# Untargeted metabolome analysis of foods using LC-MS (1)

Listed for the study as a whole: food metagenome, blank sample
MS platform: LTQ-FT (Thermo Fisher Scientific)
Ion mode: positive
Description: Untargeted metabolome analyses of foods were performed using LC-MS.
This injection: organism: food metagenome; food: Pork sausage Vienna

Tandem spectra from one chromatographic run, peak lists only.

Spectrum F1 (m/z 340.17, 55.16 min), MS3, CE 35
strong (>30%): 322.249
medium (5-30%): 304.269
weak (<5%): 312.339 294.331 265.122 247.120 229.132

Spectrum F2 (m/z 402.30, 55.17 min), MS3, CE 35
strong (>30%): 360.261
weak (<5%): 374.538 373.908 119.300

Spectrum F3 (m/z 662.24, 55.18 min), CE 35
strong (>30%): 644.462 626.813 612.489 532.971 515.872 356.946 321.912 306.161 192.908
medium (5-30%): 643.531 619.196 586.978 552.275 539.133 514.509 448.339 356.088 339.200 294.822 289.066 247.028
weak (<5%): 331.230

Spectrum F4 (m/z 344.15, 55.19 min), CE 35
strong (>30%): 207.108
medium (5-30%): 326.986 176.880 174.960
weak (<5%): 325.922 308.922 308.095 300.271 299.268 298.167 295.092 286.278 252.879 146.902

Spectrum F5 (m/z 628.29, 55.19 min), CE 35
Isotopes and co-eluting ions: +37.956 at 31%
strong (>30%): 473.320 402.308
medium (5-30%): 610.358 582.428 491.386 360.206
weak (<5%): 618.493 600.026 593.541 592.348 584.389 574.282 457.868 419.502 414.353 350.315 253.168 227.163

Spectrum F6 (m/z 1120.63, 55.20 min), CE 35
strong (>30%): 1043.959

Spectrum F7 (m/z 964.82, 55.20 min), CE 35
strong (>30%): 947.725 946.314 942.743 932.461 909.811 900.838 888.296 872.421 862.256 838.335 827.488 825.321 812.406 765.499 741.282 738.518 733.085 708.598 703.914 657.445 600.665 467.792
medium (5-30%): 893.788 879.684 876.488 866.526 788.206 766.496 716.404 675.422 662.610 507.445 371.966

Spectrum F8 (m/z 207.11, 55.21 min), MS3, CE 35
strong (>30%): 174.958
weak (<5%): 192.074 146.901

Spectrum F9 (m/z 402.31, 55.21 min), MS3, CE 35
strong (>30%): 360.297
weak (<5%): 387.396 374.494

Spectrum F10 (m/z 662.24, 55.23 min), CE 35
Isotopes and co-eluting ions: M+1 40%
strong (>30%): 644.355 356.932 322.084 306.146 193.051
medium (5-30%): 645.312 643.576 640.991 625.863 612.236 586.680 565.373 545.025 532.789 531.191 515.585 499.106 466.129 339.062 329.304 247.009
weak (<5%): 630.247 624.178 620.403 603.458 590.238 580.673 577.944 546.064 467.529 450.358 419.659 405.226 394.400 314.351 211.066

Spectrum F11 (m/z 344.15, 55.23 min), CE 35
strong (>30%): 207.015
medium (5-30%): 174.891
weak (<5%): 326.225 325.272 177.197

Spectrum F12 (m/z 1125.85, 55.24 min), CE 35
strong (>30%): 360.895
medium (5-30%): 1058.101 788.575

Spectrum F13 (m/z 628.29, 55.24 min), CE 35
strong (>30%): 402.313
medium (5-30%): 610.720 609.980 596.108 564.713 473.410 464.419 454.857
weak (<5%): 582.174 515.110 492.317 491.512 419.481 326.286 242.042

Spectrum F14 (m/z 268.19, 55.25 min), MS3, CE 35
strong (>30%): 212.106
medium (5-30%): 252.110
weak (<5%): 184.189 166.120

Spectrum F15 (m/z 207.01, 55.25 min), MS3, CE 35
strong (>30%): 174.962
weak (<5%): 147.016 119.097

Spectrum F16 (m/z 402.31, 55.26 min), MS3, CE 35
strong (>30%): 360.259

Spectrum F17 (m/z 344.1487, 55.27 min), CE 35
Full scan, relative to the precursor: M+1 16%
strong (>30%): 207.087
medium (5-30%): 175.035
weak (<5%): 326.206 325.256

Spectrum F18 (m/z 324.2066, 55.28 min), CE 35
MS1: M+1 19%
strong (>30%): 268.126
weak (<5%): 212.146

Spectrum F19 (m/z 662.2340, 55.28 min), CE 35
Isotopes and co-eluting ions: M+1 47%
strong (>30%): 648.388 645.078 626.863 624.986 613.316 605.934 549.366 548.143 542.772 533.507 358.070 357.060 307.188 306.196
medium (5-30%): 654.549 653.521 646.046 633.424 631.171 630.139 611.080 604.911 591.119 567.278 551.578 547.203 527.386 526.416 505.108 491.359 485.122 420.278 349.095 313.201 215.932 193.209

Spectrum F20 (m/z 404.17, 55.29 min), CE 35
strong (>30%): 395.237
medium (5-30%): 395.850 388.246 387.376 386.417 385.254 251.196
weak (<5%): 399.077 391.091 390.340 389.293 384.171 382.313 375.171 369.241 358.251 357.388 356.268 355.120 343.910 341.320 337.128 329.209 328.323 321.232 286.986 268.316 227.133 210.021 196.945 191.861 156.096 138.037

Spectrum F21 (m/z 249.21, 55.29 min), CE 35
strong (>30%): 231.018 217.110 172.923
medium (5-30%): 240.089 221.117 219.022 203.126 189.095 174.941 116.869
weak (<5%): 234.119 228.954 225.985 215.878 207.050 193.049 181.085 179.007 161.116 159.053 154.976 153.986 100.867

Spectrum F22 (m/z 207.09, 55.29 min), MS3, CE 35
strong (>30%): 174.918
weak (<5%): 147.100

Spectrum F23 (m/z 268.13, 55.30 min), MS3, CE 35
strong (>30%): 212.094
medium (5-30%): 252.132

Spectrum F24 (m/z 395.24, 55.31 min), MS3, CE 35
strong (>30%): 386.466 372.409 326.668
medium (5-30%): 388.104 387.331 385.218 381.315 374.300 327.292 308.874 210.180 192.094 156.070
weak (<5%): 364.420 363.033 361.025 317.635 303.265 280.082 261.076 251.140 239.140 226.781 170.106 164.082 137.954

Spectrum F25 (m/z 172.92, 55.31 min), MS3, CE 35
strong (>30%): 117.053

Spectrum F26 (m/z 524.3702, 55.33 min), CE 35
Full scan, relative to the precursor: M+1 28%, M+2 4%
strong (>30%): 506.450
medium (5-30%): 183.982

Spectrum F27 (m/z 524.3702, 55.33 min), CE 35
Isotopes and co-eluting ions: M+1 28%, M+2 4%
strong (>30%): 507.495 506.415
medium (5-30%): 183.999
weak (<5%): 516.327 510.788 412.837 184.982

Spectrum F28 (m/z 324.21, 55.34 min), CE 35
strong (>30%): 268.153
medium (5-30%): 212.131
weak (<5%): 278.717

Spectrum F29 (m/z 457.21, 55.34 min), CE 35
strong (>30%): 438.924 411.412 395.746 344.108
medium (5-30%): 444.657 441.888 439.884 436.088 421.259 413.897 392.724 387.241 383.291 371.676 369.155 367.196 348.893 345.276 341.939 336.358 329.406 326.089 324.395 303.281 288.089 285.353 279.325 264.221 241.143 229.063
weak (<5%): 447.886 420.101 309.308 282.096 257.097 180.102

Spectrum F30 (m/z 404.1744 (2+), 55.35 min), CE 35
strong (>30%): 395.415
medium (5-30%): 420.290 388.224 387.239 386.300 385.247 381.392 375.222 355.046 251.090
weak (<5%): 670.378 652.271 598.561 581.311 523.357 522.316 521.343 402.233 396.254 389.361 384.240 369.166 361.387 358.213 357.263 356.353 344.293 343.279 342.521 337.151 327.307 326.594 314.212 269.217 268.348 210.030
